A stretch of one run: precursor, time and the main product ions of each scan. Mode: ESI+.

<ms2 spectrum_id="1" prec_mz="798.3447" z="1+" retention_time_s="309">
<masses>153.018 172.145 175.039 207.065 264.123 334.212 335.197 351.192 352.223 368.218 378.202 556.265 558.282 574.276</masses>
<heights>0.06 0.06 0.16 1.00 0.26 0.04 0.05 0.08 0.53 0.10 0.28 0.13 0.08 0.98</heights>
</ms2>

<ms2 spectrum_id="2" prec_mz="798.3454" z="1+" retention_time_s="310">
<masses>153.018 172.143 175.039 207.065 264.123 335.197 351.191 352.223 368.217 378.202 556.267 558.284 574.275 592.276</masses>
<heights>0.06 0.05 0.16 1.00 0.16 0.05 0.10 0.47 0.09 0.25 0.11 0.07 0.89 0.04</heights>
</ms2>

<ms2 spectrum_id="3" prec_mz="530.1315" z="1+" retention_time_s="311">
<masses>121.065 136.062 153.018 153.128 324.063 325.071 367.082 395.076 442.540 470.107 484.125 488.095 512.113 530.131</masses>
<heights>0.01 0.11 0.01 0.01 0.01 0.01 0.01 0.13 0.01 0.01 0.01 0.01 0.04 1.00</heights>
</ms2>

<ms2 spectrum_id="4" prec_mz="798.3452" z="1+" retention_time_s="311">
<masses>129.139 153.018 172.144 175.039 207.065 264.123 280.117 351.192 352.223 368.217 378.202 556.262 558.280 574.276</masses>
<heights>0.07 0.05 0.09 0.13 1.00 0.04 0.05 0.20 0.45 0.08 0.23 0.09 0.09 0.82</heights>
</ms2>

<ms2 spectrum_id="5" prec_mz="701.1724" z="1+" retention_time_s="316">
<masses>69.034 83.050 111.044 129.055 153.018 221.044 223.024 283.060 299.076 311.055 353.065 367.080 369.098 385.092</masses>
<heights>0.03 0.03 0.04 0.03 0.55 0.03 0.03 0.32 0.16 0.46 1.00 0.03 0.03 0.08</heights>
</ms2>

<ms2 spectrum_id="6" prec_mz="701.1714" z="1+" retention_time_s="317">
<masses>69.034 83.050 111.044 153.018 197.008 221.044 245.045 283.060 299.076 311.055 353.065 367.081 369.097 385.092</masses>
<heights>0.03 0.03 0.05 0.54 0.03 0.02 0.02 0.32 0.19 0.43 1.00 0.03 0.04 0.09</heights>
</ms2>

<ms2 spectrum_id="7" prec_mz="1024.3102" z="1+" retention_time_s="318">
<masses>153.018 299.076 396.107 436.139 446.124 447.109 464.133 465.118 482.144 520.197 538.208 634.154 652.166 950.230</masses>
<heights>0.60 0.15 0.13 0.09 0.09 0.09 0.23 0.13 0.62 0.17 0.09 0.30 1.00 0.16</heights>
</ms2>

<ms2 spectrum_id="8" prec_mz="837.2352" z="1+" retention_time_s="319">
<masses>69.034 83.050 111.044 153.018 241.118 251.102 271.061 283.060 299.076 485.133 493.163 503.144 521.156 539.166</masses>
<heights>0.03 0.04 0.04 0.68 0.05 0.06 0.03 0.09 0.21 0.04 0.04 0.17 1.00 0.73</heights>
</ms2>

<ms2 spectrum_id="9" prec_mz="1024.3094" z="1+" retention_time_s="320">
<masses>111.044 153.018 299.076 368.114 396.107 446.123 447.109 464.133 465.119 482.144 520.201 634.154 652.166 950.236</masses>
<heights>0.08 0.61 0.13 0.08 0.16 0.09 0.09 0.24 0.08 0.68 0.17 0.30 1.00 0.16</heights>
</ms2>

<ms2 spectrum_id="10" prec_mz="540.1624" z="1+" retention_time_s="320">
<masses>91.055 146.092 226.082 244.092 297.076 377.065 395.076 522.156 540.161</masses>
<heights>0.05 1.00 0.04 0.04 0.03 0.03 0.24 0.06 0.32</heights>
</ms2>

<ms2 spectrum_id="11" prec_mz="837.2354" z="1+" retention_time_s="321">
<masses>111.044 153.018 251.103 283.059 299.076 325.071 343.081 369.061 485.137 495.093 503.145 521.155 539.082 539.165</masses>
<heights>0.05 0.71 0.06 0.09 0.20 0.07 0.14 0.05 0.05 0.15 0.14 1.00 0.07 0.66</heights>
</ms2>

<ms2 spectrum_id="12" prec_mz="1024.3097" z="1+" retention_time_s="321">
<masses>153.018 299.077 396.107 436.139 446.124 447.107 464.133 465.119 482.145 520.196 538.204 634.157 652.166 950.237</masses>
<heights>0.57 0.12 0.16 0.10 0.08 0.09 0.28 0.15 0.68 0.18 0.10 0.32 1.00 0.20</heights>
</ms2>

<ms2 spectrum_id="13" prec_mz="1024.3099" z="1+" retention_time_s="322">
<masses>153.018 299.076 396.109 436.140 447.107 464.134 465.122 482.145 520.196 538.209 634.155 652.166 950.237 1024.298</masses>
<heights>0.64 0.11 0.15 0.09 0.10 0.24 0.14 0.73 0.21 0.11 0.30 1.00 0.18 0.07</heights>
</ms2>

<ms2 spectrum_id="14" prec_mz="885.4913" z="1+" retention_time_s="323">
<masses>70.066 153.018 229.155 247.148 275.141 310.214 326.207 346.216 374.210 452.300 512.286 516.301 532.294 560.290</masses>
<heights>0.24 0.16 0.18 0.19 0.26 0.08 1.00 0.12 0.66 0.07 0.18 0.08 0.10 0.37</heights>
</ms2>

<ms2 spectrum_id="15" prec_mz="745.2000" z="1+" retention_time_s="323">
<masses>83.050 111.044 129.055 153.018 197.008 221.045 223.024 283.060 299.076 311.055 379.081 393.098 397.092 415.102</masses>
<heights>0.04 0.04 0.03 0.63 0.03 0.03 0.03 0.34 0.27 0.15 0.61 0.03 1.00 0.06</heights>
</ms2>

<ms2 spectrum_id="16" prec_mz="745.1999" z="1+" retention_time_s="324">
<masses>83.050 111.044 153.018 197.008 221.044 283.060 299.077 311.055 329.063 379.081 385.093 397.092 415.102 447.090</masses>
<heights>0.04 0.06 0.79 0.04 0.04 0.31 0.31 0.16 0.04 0.57 0.09 1.00 0.06 0.23</heights>
</ms2>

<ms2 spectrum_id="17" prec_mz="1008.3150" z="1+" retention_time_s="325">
<masses>153.018 299.075 380.114 420.147 430.129 431.113 448.138 449.123 466.150 504.202 522.214 618.159 636.170 934.245</masses>
<heights>0.68 0.12 0.17 0.08 0.08 0.11 0.28 0.17 0.71 0.18 0.09 0.27 1.00 0.19</heights>
</ms2>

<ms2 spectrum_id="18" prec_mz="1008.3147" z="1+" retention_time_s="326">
<masses>153.018 299.076 380.112 420.146 430.129 431.111 448.137 449.121 466.149 504.201 522.214 618.161 636.171 934.239</masses>
<heights>0.56 0.11 0.12 0.12 0.08 0.09 0.21 0.14 0.67 0.19 0.07 0.30 1.00 0.19</heights>
</ms2>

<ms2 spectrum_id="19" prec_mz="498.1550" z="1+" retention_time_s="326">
<masses>121.065 378.097 498.155</masses>
<heights>0.15 1.00 0.38</heights>
</ms2>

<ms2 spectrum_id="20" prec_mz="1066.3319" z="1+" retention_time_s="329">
<masses>112.087 153.018 438.129 496.169 506.155 524.165 622.167 676.179 694.186 694.301 750.245 822.233 992.256 1066.336</masses>
<heights>0.08 0.11 0.17 0.06 0.15 0.68 0.18 0.17 1.00 0.07 0.05 0.08 0.48 0.40</heights>
</ms2>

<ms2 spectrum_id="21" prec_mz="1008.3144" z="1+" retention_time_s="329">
<masses>153.018 299.076 380.112 420.145 430.128 431.112 448.139 449.122 466.150 504.203 522.210 618.160 636.171 934.239</masses>
<heights>0.60 0.14 0.18 0.08 0.08 0.09 0.27 0.13 0.66 0.20 0.09 0.31 1.00 0.22</heights>
</ms2>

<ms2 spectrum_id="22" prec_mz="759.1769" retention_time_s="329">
<masses>153.018 245.045 299.077 315.049 329.065 339.049 383.075 385.055 401.086 411.071 425.086 429.082 443.096 461.108</masses>
<heights>1.00 0.06 0.48 0.10 0.64 0.10 0.06 0.16 0.20 0.28 0.07 0.90 0.16 0.74</heights>
</ms2>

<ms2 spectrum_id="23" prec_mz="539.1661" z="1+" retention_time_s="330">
<masses>271.060 283.061 379.102 441.108 443.124 457.138 461.136 467.123 473.133 485.134 503.145 507.161 521.156 539.167</masses>
<heights>0.09 0.26 0.04 0.04 1.00 0.05 0.12 0.09 0.16 0.75 0.58 0.04 0.44 0.53</heights>
</ms2>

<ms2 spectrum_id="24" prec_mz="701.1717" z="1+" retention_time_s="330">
<masses>83.050 111.044 153.018 197.008 245.044 271.060 283.060 299.076 307.060 311.055 353.065 367.081 385.092 403.102</masses>
<heights>0.04 0.06 0.71 0.04 0.04 0.05 0.07 0.23 0.11 0.24 1.00 0.25 0.23 0.51</heights>
</ms2>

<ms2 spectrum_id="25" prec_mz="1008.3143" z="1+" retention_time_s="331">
<masses>153.018 299.075 380.113 420.142 430.130 448.139 449.125 466.149 504.202 618.160 636.173 746.253 934.239 1008.301</masses>
<heights>0.64 0.14 0.16 0.11 0.09 0.34 0.13 0.77 0.21 0.33 1.00 0.08 0.20 0.09</heights>
</ms2>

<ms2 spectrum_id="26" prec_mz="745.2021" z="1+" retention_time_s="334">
<masses>153.018 221.081 283.060 299.053 299.077 311.054 351.086 353.065 379.081 393.096 397.092 411.108 415.102 429.122</masses>
<heights>1.00 0.12 0.17 0.21 0.26 0.10 0.26 0.12 0.60 0.13 0.68 0.23 0.32 0.11</heights>
</ms2>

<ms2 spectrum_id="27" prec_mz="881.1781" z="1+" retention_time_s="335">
<masses>83.050 111.044 153.018 221.045 263.055 281.066 299.052 299.077 367.080 395.076 413.087 431.098 451.086 583.109</masses>
<heights>0.02 0.10 1.00 0.02 0.07 0.02 0.05 0.08 0.02 0.26 0.24 0.02 0.08 0.05</heights>
</ms2>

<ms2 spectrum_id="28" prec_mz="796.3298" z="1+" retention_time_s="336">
<masses>153.018 175.039 207.065 264.123 296.113 352.223 367.186 378.202 384.214 558.280 572.263 590.271 670.548 746.238</masses>
<heights>0.08 0.17 0.88 0.11 0.05 0.06 0.22 0.07 0.19 0.09 0.06 1.00 0.05 0.05</heights>
</ms2>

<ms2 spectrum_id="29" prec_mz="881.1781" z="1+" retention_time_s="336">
<masses>69.034 83.050 111.044 153.018 263.055 287.054 299.050 299.081 367.081 395.076 413.087 431.097 451.087 583.108</masses>
<heights>0.03 0.03 0.08 1.00 0.04 0.03 0.04 0.18 0.04 0.30 0.45 0.03 0.04 0.08</heights>
</ms2>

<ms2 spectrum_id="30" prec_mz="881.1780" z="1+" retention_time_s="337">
<masses>83.050 111.044 129.054 153.018 197.008 221.043 263.055 299.051 299.081 367.082 395.076 413.087 451.086 583.107</masses>
<heights>0.04 0.08 0.03 1.00 0.03 0.03 0.05 0.04 0.15 0.04 0.31 0.42 0.04 0.07</heights>
</ms2>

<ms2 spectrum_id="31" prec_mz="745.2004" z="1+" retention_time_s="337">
<masses>153.018 283.060 299.081 311.056 313.070 351.086 351.204 353.066 379.081 393.097 397.092 411.108 415.102 567.113</masses>
<heights>0.88 0.19 0.30 0.11 0.26 0.17 0.10 0.27 0.70 0.22 1.00 0.33 0.29 0.17</heights>
</ms2>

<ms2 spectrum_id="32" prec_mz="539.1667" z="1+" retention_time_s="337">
<masses>271.060 283.060 427.128 431.123 443.124 455.123 457.138 461.133 467.125 473.135 485.134 503.144 521.155 539.166</masses>
<heights>0.06 0.23 0.06 0.05 0.90 0.06 0.05 0.04 0.11 0.14 1.00 0.52 0.31 0.69</heights>
</ms2>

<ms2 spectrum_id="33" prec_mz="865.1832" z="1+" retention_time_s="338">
<masses>83.050 111.044 153.018 221.045 245.044 263.054 283.060 299.076 311.056 379.081 397.092 531.093 549.102 567.112</masses>
<heights>0.05 0.08 1.00 0.04 0.04 0.04 0.15 0.23 0.08 0.39 0.41 0.06 0.04 0.09</heights>
</ms2>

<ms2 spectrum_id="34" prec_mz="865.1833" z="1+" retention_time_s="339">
<masses>111.044 153.018 171.028 263.053 281.063 283.061 299.077 311.056 379.082 397.091 451.085 567.109 742.396 746.370</masses>
<heights>0.11 1.00 0.03 0.06 0.03 0.09 0.17 0.06 0.25 0.32 0.05 0.13 0.03 0.03</heights>
</ms2>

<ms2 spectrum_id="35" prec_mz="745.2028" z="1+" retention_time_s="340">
<masses>153.018 283.060 299.081 311.053 313.070 351.202 353.066 379.081 393.096 397.092 411.107 415.102 567.115 599.139</masses>
<heights>0.79 0.17 0.27 0.14 0.14 0.21 0.19 0.49 0.13 1.00 0.24 0.34 0.25 0.18</heights>
</ms2>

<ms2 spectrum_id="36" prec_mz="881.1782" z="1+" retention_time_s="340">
<masses>83.050 111.044 129.055 153.018 221.045 223.024 263.056 299.080 367.081 395.076 413.086 431.098 451.087 583.108</masses>
<heights>0.03 0.10 0.02 1.00 0.03 0.03 0.07 0.15 0.03 0.23 0.31 0.03 0.05 0.09</heights>
</ms2>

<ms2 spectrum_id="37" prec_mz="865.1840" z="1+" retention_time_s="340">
<masses>83.049 111.044 153.018 223.024 271.060 283.060 299.077 311.055 379.081 397.092 531.091 567.111 747.323 784.920</masses>
<heights>0.07 0.10 1.00 0.04 0.05 0.14 0.23 0.09 0.24 0.49 0.05 0.24 0.05 0.04</heights>
</ms2>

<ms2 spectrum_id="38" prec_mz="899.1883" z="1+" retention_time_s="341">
<masses>82.913 111.045 153.018 197.008 242.910 299.079 395.076 413.086 431.100 583.109 601.115 670.846 681.841</masses>
<heights>0.05 0.10 1.00 0.05 0.05 0.22 0.20 0.45 0.06 0.22 0.44 0.07 0.05</heights>
</ms2>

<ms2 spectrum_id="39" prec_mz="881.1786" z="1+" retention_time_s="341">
<masses>83.050 111.044 129.055 153.018 197.008 221.045 263.055 299.048 299.081 395.076 413.087 431.098 451.088 583.110</masses>
<heights>0.03 0.10 0.03 1.00 0.03 0.03 0.05 0.03 0.13 0.19 0.31 0.04 0.05 0.11</heights>
</ms2>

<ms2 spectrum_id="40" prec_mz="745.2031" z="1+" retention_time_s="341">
<masses>153.018 283.059 299.081 311.056 313.069 351.203 379.081 393.096 397.091 411.108 415.103 447.091 567.115 599.141</masses>
<heights>0.69 0.15 0.17 0.14 0.11 0.33 0.49 0.12 1.00 0.22 0.31 0.14 0.36 0.23</heights>
</ms2>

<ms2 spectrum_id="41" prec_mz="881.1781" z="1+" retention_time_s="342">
<masses>69.034 83.050 111.044 129.055 153.018 263.055 299.049 299.081 395.076 413.086 431.098 451.087 565.099 583.109</masses>
<heights>0.04 0.03 0.11 0.04 1.00 0.06 0.03 0.13 0.20 0.30 0.06 0.07 0.03 0.14</heights>
</ms2>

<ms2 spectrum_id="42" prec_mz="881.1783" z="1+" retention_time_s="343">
<masses>69.034 83.050 111.044 129.055 153.018 197.008 263.054 287.056 299.080 395.076 413.087 431.099 451.086 583.108</masses>
<heights>0.03 0.04 0.09 0.02 1.00 0.03 0.05 0.02 0.17 0.21 0.36 0.07 0.07 0.27</heights>
</ms2>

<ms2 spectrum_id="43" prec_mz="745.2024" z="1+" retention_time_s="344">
<masses>153.018 221.082 283.060 299.077 311.055 329.063 351.201 379.082 395.076 397.091 415.100 447.092 549.104 567.115</masses>
<heights>0.68 0.12 0.17 0.14 0.12 0.11 0.27 0.44 0.12 1.00 0.36 0.19 0.12 0.48</heights>
</ms2>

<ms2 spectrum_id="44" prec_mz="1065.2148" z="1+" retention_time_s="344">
<masses>111.044 153.018 263.054 281.066 395.076 409.093 413.085 427.102 451.087</masses>
<heights>0.10 1.00 0.12 0.02 0.10 0.02 0.07 0.04 0.17</heights>
</ms2>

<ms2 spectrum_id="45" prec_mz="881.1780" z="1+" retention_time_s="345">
<masses>83.050 111.044 129.054 153.018 221.044 263.055 299.080 327.049 367.081 395.076 413.086 431.096 451.086 583.107</masses>
<heights>0.03 0.10 0.02 1.00 0.03 0.05 0.16 0.03 0.03 0.24 0.37 0.04 0.05 0.17</heights>
</ms2>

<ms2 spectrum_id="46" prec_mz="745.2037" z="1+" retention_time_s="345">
<masses>153.018 221.080 283.060 299.078 311.054 351.086 351.203 379.081 397.092 415.101 447.092 549.103 567.115 599.142</masses>
<heights>0.53 0.07 0.21 0.09 0.09 0.08 0.23 0.74 1.00 0.17 0.11 0.14 0.32 0.10</heights>
</ms2>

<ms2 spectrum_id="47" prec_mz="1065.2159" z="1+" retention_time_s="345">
<masses>111.044 153.018 219.065 263.055 281.066 395.076 409.092 413.086 427.102 451.087</masses>
<heights>0.10 1.00 0.02 0.11 0.02 0.08 0.03 0.07 0.05 0.15</heights>
</ms2>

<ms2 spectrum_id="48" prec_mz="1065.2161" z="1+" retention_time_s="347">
<masses>111.044 153.018 219.065 263.055 281.067 367.081 395.076 409.091 413.085 427.103 451.086</masses>
<heights>0.10 1.00 0.04 0.12 0.02 0.03 0.09 0.03 0.06 0.05 0.18</heights>
</ms2>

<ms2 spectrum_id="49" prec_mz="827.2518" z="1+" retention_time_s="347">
<masses>141.066 153.018 251.103 287.056 299.054 299.078 315.050 327.050 376.081 394.091 419.087 420.072 437.098 439.135</masses>
<heights>0.29 0.17 0.02 0.03 0.07 0.05 0.16 0.10 0.03 0.08 1.00 0.13 0.13 0.08</heights>
</ms2>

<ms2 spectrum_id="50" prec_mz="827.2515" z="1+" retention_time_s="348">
<masses>141.066 153.018 299.050 299.079 315.050 327.049 376.081 394.093 419.087 420.072 437.099 439.134 751.508 817.600</masses>
<heights>0.22 0.20 0.04 0.08 0.16 0.14 0.04 0.08 1.00 0.14 0.15 0.09 0.04 0.04</heights>
</ms2>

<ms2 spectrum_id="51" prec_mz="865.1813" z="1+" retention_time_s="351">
<masses>69.034 83.050 111.045 129.055 153.018 221.044 223.025 263.056 283.060 299.076 351.086 379.081 397.092 567.114</masses>
<heights>0.03 0.04 0.08 0.04 1.00 0.03 0.03 0.04 0.11 0.21 0.04 0.32 0.45 0.07</heights>
</ms2>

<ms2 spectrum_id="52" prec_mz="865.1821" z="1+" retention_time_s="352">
<masses>69.034 83.050 111.044 153.018 221.044 263.054 283.060 299.076 351.087 379.081 397.092 415.101 451.088 567.114</masses>
<heights>0.03 0.04 0.08 1.00 0.03 0.05 0.08 0.19 0.04 0.30 0.44 0.03 0.04 0.08</heights>
</ms2>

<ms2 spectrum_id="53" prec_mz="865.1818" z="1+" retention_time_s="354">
<masses>83.050 111.044 129.055 153.018 197.009 263.054 283.060 299.078 379.081 397.092 415.103 451.086 498.793 567.111</masses>
<heights>0.02 0.12 0.02 1.00 0.02 0.04 0.08 0.12 0.24 0.32 0.03 0.07 0.02 0.05</heights>
</ms2>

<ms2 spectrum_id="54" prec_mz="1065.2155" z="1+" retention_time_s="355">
<masses>111.044 153.018 263.055 395.075 413.088 451.087 615.130</masses>
<heights>0.11 1.00 0.08 0.05 0.05 0.16 0.02</heights>
</ms2>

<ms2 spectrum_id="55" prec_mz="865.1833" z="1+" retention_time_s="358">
<masses>83.050 111.044 153.018 197.008 263.056 283.060 299.077 379.081 397.091 415.100 451.087 567.114 670.519 746.358</masses>
<heights>0.05 0.07 1.00 0.03 0.05 0.08 0.14 0.21 0.35 0.06 0.04 0.20 0.03 0.03</heights>
</ms2>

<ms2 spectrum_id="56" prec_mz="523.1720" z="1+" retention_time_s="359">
<masses>153.018 283.059 313.072 325.071 353.065 371.076 431.124 443.124 461.134 469.142 487.151 505.088 505.150 523.172</masses>
<heights>0.24 0.16 0.05 0.06 0.74 0.23 0.06 1.00 0.04 0.09 0.36 0.17 0.16 0.29</heights>
</ms2>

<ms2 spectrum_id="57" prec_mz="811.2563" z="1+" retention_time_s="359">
<masses>141.066 153.018 251.102 271.060 283.060 299.051 311.055 329.065 360.086 378.097 403.092 404.078 421.104 439.137</masses>
<heights>0.26 0.16 0.02 0.04 0.09 0.12 0.10 0.04 0.03 0.09 1.00 0.11 0.11 0.09</heights>
</ms2>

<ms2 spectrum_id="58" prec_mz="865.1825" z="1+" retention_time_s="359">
<masses>111.044 153.018 197.007 263.056 281.065 283.060 299.076 311.053 379.082 397.092 415.101 451.088 549.106 567.113</masses>
<heights>0.09 1.00 0.03 0.06 0.04 0.05 0.17 0.04 0.18 0.44 0.10 0.05 0.03 0.36</heights>
</ms2>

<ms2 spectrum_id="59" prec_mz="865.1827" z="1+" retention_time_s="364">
<masses>69.034 83.049 111.044 129.055 153.018 197.008 263.055 283.060 299.077 351.086 379.081 397.092 415.103 567.112</masses>
<heights>0.03 0.03 0.05 0.03 1.00 0.03 0.03 0.10 0.21 0.03 0.33 0.49 0.06 0.14</heights>
</ms2>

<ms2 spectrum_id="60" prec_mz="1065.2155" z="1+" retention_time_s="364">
<masses>111.044 153.018 219.066 221.045 263.055 281.066 413.088 451.087 583.109 615.136</masses>
<heights>0.11 1.00 0.02 0.02 0.11 0.03 0.02 0.18 0.02 0.04</heights>
</ms2>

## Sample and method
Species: Mimosa
MS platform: Orbitrap Fusion
Setting: botanical garden, adult live plants
Title: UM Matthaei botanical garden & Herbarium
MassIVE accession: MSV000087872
